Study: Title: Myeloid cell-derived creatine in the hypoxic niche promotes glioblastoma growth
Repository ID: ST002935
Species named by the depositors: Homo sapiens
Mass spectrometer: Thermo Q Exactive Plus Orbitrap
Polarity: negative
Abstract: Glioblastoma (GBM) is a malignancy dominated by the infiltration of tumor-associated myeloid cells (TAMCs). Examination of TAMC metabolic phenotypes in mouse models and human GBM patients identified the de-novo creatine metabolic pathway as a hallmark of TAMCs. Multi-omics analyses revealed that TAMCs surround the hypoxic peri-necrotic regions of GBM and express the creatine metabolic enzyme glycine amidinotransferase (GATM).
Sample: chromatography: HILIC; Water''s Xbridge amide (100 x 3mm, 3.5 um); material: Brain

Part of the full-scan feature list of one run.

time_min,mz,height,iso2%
6.40,135.066,1.4e6,-
6.40,195.087,1.4e6,-
6.40,158.989,1.0e6,-
6.40,156.030,4.1e5,-
6.40,144.973,1.7e5,-
6.40,138.039,1.5e5,-
6.40,158.995,1.4e5,-
6.40,189.060,1.4e5,-
6.43,112.986,2.8e6,-
6.43,142.975,2.3e6,-
6.43,105.019,1.8e6,-
6.43,217.003,1.8e6,-
6.43,223.082,7.7e5,-
6.43,143.071,3.9e5,-
6.43,416.132,2.0e5,-
6.43,203.023,2.0e5,-
6.43,405.079,1.9e5,-
6.43,345.130,1.3e5,-
6.43,277.055,1.1e5,-
6.43,236.023,1.0e5,-
6.43,254.044,9.8e4,-
6.43,146.054,9.0e4,-
6.43,119.070,7.8e4,-
6.47,99.009,9.6e5,-
6.47,243.062,7.1e5,-
6.47,107.996,4.6e5,-
6.47,178.026,3.9e5,-
6.47,280.042,3.1e5,-
6.47,267.108,1.6e5,-
6.47,254.968,1.4e5,-
6.47,180.088,1.3e5,-
6.47,134.036,1.2e5,-
6.47,391.100,9.0e4,-
6.47,119.000,8.6e4,-
6.47,84.991,8.1e4,-
6.47,295.228,7.6e4,-
6.50,60.017,3.3e6,-
6.50,127.001,1.5e6,-
6.50,135.031,1.2e6,-
6.50,188.056,1.1e6,-
6.50,138.056,6.4e5,-
6.50,330.204,3.5e5,-
6.50,236.114,2.3e5,-
6.50,303.083,2.0e5,-
6.50,256.093,1.3e5,-
6.50,113.036,9.3e4,-
6.50,339.254,8.8e4,-
6.53,322.115,6.2e5,-
6.53,243.160,4.4e5,-
6.53,184.002,1.3e5,-
6.53,203.076,1.1e5,-
6.53,100.040,9.7e4,-
6.56,279.039,3.0e6,-
6.56,281.036,1.0e6,-
6.56,134.894,4.5e5,-
6.56,257.078,1.7e5,-
6.56,119.030,1.4e5,-
6.56,191.034,1.0e5,-
6.56,150.991,9.9e4,-
6.60,220.083,1.1e6,-
6.60,435.152,9.7e5,-
6.60,103.040,6.7e5,-
6.60,375.131,5.1e5,-
6.60,255.089,4.6e5,-
6.60,186.113,4.4e5,-
6.60,187.010,3.1e5,-
6.60,310.116,2.8e5,-
6.60,136.991,1.6e5,-
6.60,225.062,8.0e4,-
6.63,307.084,3.1e6,-
6.63,129.019,2.1e6,-
6.63,132.868,2.1e6,-
6.63,136.892,1.8e6,-
6.63,134.865,1.1e6,-
6.63,185.029,8.6e5,-
6.63,136.863,7.3e5,-
6.63,135.895,6.4e5,-
6.63,264.109,5.1e5,-
6.63,245.078,5.0e5,-
6.63,284.162,3.9e5,-
6.63,197.808,3.9e5,-
6.63,322.154,3.2e5,-
6.63,195.811,3.1e5,-
6.63,132.900,2.8e5,-
6.63,232.082,2.6e5,-
6.63,113.049,2.6e5,-
6.63,305.099,2.3e5,-
6.63,218.006,1.7e5,-
6.63,286.177,1.7e5,-
6.63,240.028,1.7e5,-
6.63,179.046,1.6e5,-
6.63,145.087,1.4e5,-
6.63,156.078,1.3e5,-
6.66,113.024,2.3e6,-
6.66,201.026,2.2e6,-
6.66,110.899,2.0e6,-
6.66,202.072,1.9e6,-
6.66,277.096,1.7e6,-
6.66,148.028,1.7e6,-
6.66,288.064,1.6e6,-
6.66,214.067,1.3e6,-
6.66,305.055,1.2e6,29
6.66,279.135,1.1e6,-
6.66,171.007,9.6e5,-
6.66,240.064,9.0e5,-
6.66,99.009,8.7e5,-
6.66,196.028,8.5e5,-
6.66,226.058,8.4e5,-
6.66,247.076,8.2e5,-
6.66,229.098,8.1e5,-
6.66,306.088,8.0e5,-
6.66,257.043,7.4e5,-
6.66,246.062,6.8e5,-
6.66,306.123,6.7e5,-
6.66,203.033,6.6e5,-
6.66,279.093,6.5e5,-
6.66,224.115,6.4e5,-
6.66,98.967,6.4e5,-
6.66,155.057,5.9e5,-
6.66,211.085,5.7e5,-
6.66,282.111,5.6e5,-
6.66,150.025,5.0e5,-
6.66,184.062,4.9e5,-
6.66,232.046,4.8e5,-
6.66,292.014,4.8e5,-
6.66,256.059,4.7e5,-
6.66,229.119,4.4e5,-
6.66,158.021,4.3e5,-
6.66,167.837,4.1e5,-
6.66,314.172,3.9e5,-
6.66,218.067,3.9e5,-
6.66,169.018,3.7e5,-
6.66,238.049,3.7e5,-
6.66,169.834,3.3e5,-
6.66,315.112,3.0e5,-
6.66,427.234,2.9e5,-
6.66,259.040,2.9e5,-
6.66,187.002,2.8e5,-
6.66,164.058,2.8e5,-
6.66,230.067,2.7e5,-
6.66,242.061,2.5e5,-
6.66,275.036,2.5e5,-
6.66,366.180,2.5e5,-
6.66,182.046,2.4e5,-
6.66,258.056,2.3e5,-
6.66,216.051,2.0e5,-
6.66,188.999,1.9e5,-
6.66,215.140,1.8e5,-
6.66,205.029,1.8e5,-
6.66,242.067,1.8e5,-
6.66,214.030,1.7e5,-
6.66,203.050,1.7e5,-
6.66,282.039,1.7e5,-
6.66,215.104,1.6e5,-
6.66,189.040,1.5e5,-
6.66,316.188,1.2e5,-
6.66,205.035,1.1e5,-
6.69,108.902,3.2e6,-
6.69,152.002,2.5e6,-
6.69,236.093,2.3e6,-
6.69,210.932,2.2e6,-
6.69,234.077,2.0e6,-
6.69,132.946,1.1e6,-
6.69,272.069,5.3e5,-
6.69,260.104,4.4e5,-
6.69,220.971,4.2e5,-
6.69,206.049,3.9e5,-
6.69,250.982,3.5e5,-
6.69,223.040,3.4e5,-
6.69,288.909,2.8e5,-
6.69,296.100,2.5e5,-
6.69,219.044,2.5e5,-
6.69,208.061,2.4e5,-
6.69,184.832,2.2e5,-
6.69,190.018,2.1e5,-
6.69,274.067,1.9e5,-
6.69,334.074,1.9e5,-
6.69,126.092,1.7e5,-
6.69,182.834,1.6e5,-
6.69,185.088,1.5e5,-
6.69,215.049,1.4e5,-
6.69,175.042,1.4e5,-
6.69,266.078,1.1e5,-
6.73,92.928,1.3e6,-
6.73,253.019,1.3e6,-
6.73,128.892,1.3e6,109
6.73,332.077,6.0e5,-
6.73,132.886,5.9e5,-
6.73,209.934,5.3e5,-
6.73,286.912,4.0e5,-
6.73,112.896,3.8e5,-
6.73,330.997,3.7e5,-
6.73,252.023,3.2e5,-
6.73,288.996,2.9e5,-
6.73,211.931,1.6e5,-
6.73,131.083,1.1e5,-
6.76,94.990,3.0e6,-
6.76,94.925,8.4e5,-
6.76,222.077,4.6e5,-
6.76,319.228,1.4e5,-
6.76,170.911,1.3e5,-
6.76,304.130,1.3e5,-
6.79,110.899,2.5e6,-
6.79,172.958,5.2e5,-
6.79,144.870,3.3e5,-
6.79,96.922,1.6e5,-
6.79,134.884,8.9e4,-
6.82,311.080,2.2e5,-
6.82,232.925,1.8e5,-
6.82,148.864,1.2e5,-
6.86,193.013,1.7e6,-
6.86,195.010,4.5e5,-
6.86,114.031,3.0e5,-
6.86,275.104,2.3e5,-
6.86,250.945,1.5e5,-
6.89,221.093,3.0e5,-
6.89,158.034,1.5e5,-
6.89,146.997,1.4e5,-
6.92,195.976,8.7e5,-
6.92,180.034,7.1e5,-
6.92,197.973,4.3e5,-
6.92,301.983,4.1e5,-
6.92,328.484,4.0e5,-
6.92,356.983,3.8e5,-
6.92,125.946,3.7e5,-
6.92,248.979,3.3e5,-
6.92,234.088,3.3e5,-
6.92,462.990,3.2e5,-
6.92,330.481,3.1e5,-
6.92,355.985,2.6e5,-
6.92,407.989,2.5e5,-
6.92,246.982,2.5e5,-
6.92,250.976,2.4e5,-
6.92,160.061,2.3e5,-
6.92,410.985,1.6e5,-
6.92,299.986,1.4e5,-
6.92,201.113,1.2e5,-
6.95,158.046,3.1e6,-
6.95,80.975,2.9e6,-
6.95,70.946,2.1e6,-
6.95,72.943,1.5e6,-
6.95,363.210,1.3e6,33
6.95,140.976,1.2e6,-
6.95,87.973,1.1e6,-
6.95,273.091,9.8e5,-
6.95,89.970,7.0e5,-
6.95,315.210,6.2e5,-
6.95,193.979,5.8e5,-
6.95,144.970,4.1e5,-
6.95,123.949,3.8e5,-
6.95,329.483,3.5e5,-
6.95,325.108,3.3e5,-
6.95,74.940,3.1e5,-
6.95,409.987,2.9e5,-
6.95,354.986,2.6e5,-
6.95,192.067,2.5e5,-
6.95,259.076,2.3e5,-
6.95,303.980,2.3e5,-
6.95,226.120,2.2e5,-
6.95,106.923,1.8e5,-
6.95,341.207,1.6e5,-
6.95,127.017,1.5e5,-
6.95,302.066,1.5e5,-
6.95,91.967,1.4e5,-
6.95,382.486,1.4e5,-
6.95,127.943,1.3e5,-
6.95,435.489,1.1e5,-
6.99,164.012,2.8e6,42
6.99,117.019,2.2e6,-
6.99,82.972,1.2e6,-
6.99,339.210,6.1e5,-
6.99,146.046,5.7e5,-
6.99,128.040,5.6e5,-
6.99,68.996,3.8e5,-
6.99,338.949,2.8e5,-
6.99,127.996,2.4e5,-
6.99,217.048,2.1e5,-
6.99,171.077,2.1e5,-
6.99,340.947,1.8e5,-
6.99,200.048,9.8e4,-
7.02,145.992,2.2e6,-
7.02,141.980,2.0e6,-
7.02,116.035,8.0e5,-
7.02,122.025,5.9e5,-
7.02,279.040,5.0e5,-
7.02,187.097,5.0e5,-
7.02,140.984,3.8e5,-
7.02,144.030,3.7e5,-
7.02,88.004,3.6e5,-
7.02,131.046,3.2e5,-
7.02,132.030,2.4e5,-
7.02,247.039,2.2e5,-
7.02,278.088,2.0e5,-
7.02,168.914,1.9e5,-
7.02,197.045,1.8e5,-
7.02,152.937,1.7e5,-
7.05,191.020,2.6e6,-
7.05,161.009,2.4e6,-
7.05,173.045,2.3e6,-
7.05,214.036,1.9e6,-
7.05,190.018,9.4e5,-
7.05,270.146,9.0e5,-
7.05,135.031,8.8e5,-
7.05,202.072,8.8e5,-
7.05,184.061,8.4e5,-
7.05,204.020,8.3e5,-
7.05,300.156,7.6e5,-
7.05,235.072,6.8e5,-
7.05,206.017,6.4e5,-
7.05,214.067,6.1e5,-
7.05,178.018,6.0e5,-
7.05,306.122,6.0e5,-
7.05,115.004,5.9e5,-
7.05,241.083,5.2e5,-
7.05,316.151,4.7e5,-
7.05,173.082,4.5e5,-
7.05,156.912,4.4e5,-
7.05,92.034,3.6e5,-
7.05,143.035,3.4e5,-
7.05,102.020,3.3e5,-
7.05,162.839,3.3e5,-
7.05,192.959,3.3e5,-
7.05,176.981,3.1e5,-
7.05,369.104,3.0e5,-
7.05,362.185,2.9e5,-
7.05,156.067,2.4e5,-
7.05,84.991,2.3e5,-
7.05,129.032,2.3e5,-
7.05,128.075,2.0e5,-
7.05,155.046,1.8e5,-
7.05,163.040,1.8e5,-
7.05,360.994,1.8e5,-
7.05,329.240,1.7e5,-
7.05,169.062,1.7e5,-
7.05,119.054,1.7e5,-
7.05,287.125,1.6e5,-
7.05,364.992,1.5e5,-
7.05,89.002,1.4e5,-
7.05,206.082,1.2e5,-
7.08,263.080,3.2e6,-
7.08,202.108,2.9e6,-
7.08,218.067,2.0e6,-
7.08,283.068,1.6e6,-
7.08,213.017,1.5e6,-
7.08,204.051,1.4e6,-
7.08,136.892,1.3e6,-
7.08,265.077,1.1e6,-
7.08,212.069,1.1e6,-
7.08,230.067,1.0e6,-
7.08,135.971,1.0e6,-
7.08,203.014,9.0e5,-
7.08,142.014,9.0e5,-
7.08,181.072,8.5e5,-
7.08,116.972,8.3e5,-
7.08,238.085,8.1e5,-
7.08,186.077,7.1e5,-
7.08,193.072,6.8e5,-
7.08,122.976,5.6e5,-
7.08,134.943,4.6e5,-
7.08,189.000,4.5e5,-
7.08,260.078,4.5e5,-
7.08,135.895,4.4e5,-
7.08,203.056,4.4e5,-
7.08,73.029,3.9e5,-
7.08,157.051,3.3e5,-
7.08,160.842,2.9e5,-
7.08,396.100,2.7e5,-
7.08,157.123,2.6e5,-
7.08,245.078,2.5e5,-
7.08,214.072,2.0e5,-
7.08,201.088,1.9e5,-
7.12,132.868,3.2e6,-
7.12,173.004,2.3e6,-
7.12,196.038,1.9e6,-
7.12,134.865,1.6e6,-
7.12,127.040,1.5e6,-
7.12,130.957,1.5e6,-
7.12,137.036,1.4e6,-
7.12,129.056,1.4e6,-
7.12,182.013,1.3e6,-
7.12,224.033,1.2e6,-
7.12,98.967,8.6e5,-
7.12,175.001,8.2e5,-
7.12,83.025,8.1e5,-
7.12,187.061,7.2e5,-
7.12,151.061,7.2e5,-
7.12,132.954,7.1e5,-
7.12,136.863,6.8e5,-
7.12,189.040,6.6e5,-
7.12,215.014,5.8e5,-
7.12,186.041,5.2e5,-
7.12,159.066,5.1e5,-
7.12,168.007,4.2e5,-
7.12,105.960,3.8e5,-
7.12,240.082,3.8e5,-
7.12,229.071,3.5e5,-
7.12,100.004,3.4e5,-
7.12,140.986,3.2e5,-
7.12,184.986,3.0e5,-
7.12,158.910,3.0e5,-
